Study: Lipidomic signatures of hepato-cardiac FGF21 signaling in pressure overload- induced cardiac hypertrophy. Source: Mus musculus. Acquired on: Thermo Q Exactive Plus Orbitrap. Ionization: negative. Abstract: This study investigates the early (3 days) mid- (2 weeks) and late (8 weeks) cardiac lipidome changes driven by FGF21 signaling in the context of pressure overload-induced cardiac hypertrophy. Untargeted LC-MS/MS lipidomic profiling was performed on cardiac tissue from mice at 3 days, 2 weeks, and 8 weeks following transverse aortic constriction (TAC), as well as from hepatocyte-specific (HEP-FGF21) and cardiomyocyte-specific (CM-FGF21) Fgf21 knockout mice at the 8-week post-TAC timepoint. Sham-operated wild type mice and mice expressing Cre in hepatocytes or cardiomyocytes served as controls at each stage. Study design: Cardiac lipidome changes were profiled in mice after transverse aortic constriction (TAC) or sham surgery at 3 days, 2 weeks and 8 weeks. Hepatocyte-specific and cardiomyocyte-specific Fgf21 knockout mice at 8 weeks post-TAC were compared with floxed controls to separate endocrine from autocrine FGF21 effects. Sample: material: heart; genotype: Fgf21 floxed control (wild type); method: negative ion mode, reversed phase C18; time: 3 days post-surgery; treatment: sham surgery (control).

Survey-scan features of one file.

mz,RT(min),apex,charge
561.037,5.35,1.1e5,-
262.995,5.35,1.1e5,-
284.997,5.35,1.0e5,-
579.028,5.35,1.0e5,-
505.012,5.35,9.0e4,-
245.003,5.35,8.9e4,-
413.026,5.35,8.5e4,-
200.939,5.35,8.0e4,-
173.002,5.35,7.8e4,-
565.012,5.35,7.6e4,-
607.059,5.35,7.3e4,-
651.028,5.35,7.2e4,-
411.047,5.35,7.1e4,-
549.038,5.35,6.7e4,-
629.062,5.35,6.6e4,-
599.035,5.35,6.5e4,-
162.892,5.36,2.5e5,-
173.925,5.36,2.3e5,-
160.891,5.36,1.5e5,-
159.893,5.36,1.4e5,-
491.034,5.36,1.2e5,-
156.894,5.36,1.1e5,-
943.552,5.36,1.0e5,-
429.037,5.36,9.9e4,-
190.887,5.36,8.8e4,-
183.006,5.36,8.0e4,-
367.021,5.36,7.8e4,-
315.028,5.36,7.7e4,-
873.713,5.36,7.0e4,-
224.995,5.36,6.9e4,-
683.034,5.36,6.8e4,-
291.007,5.37,1.8e5,-
365.025,5.37,1.0e5,-
202.939,5.37,9.8e4,-
295.001,5.37,8.1e4,-
249.015,5.37,7.0e4,-
417.037,5.37,6.8e4,-
697.050,5.37,6.7e4,-
348.993,5.37,6.7e4,-
158.892,5.37,6.5e4,-
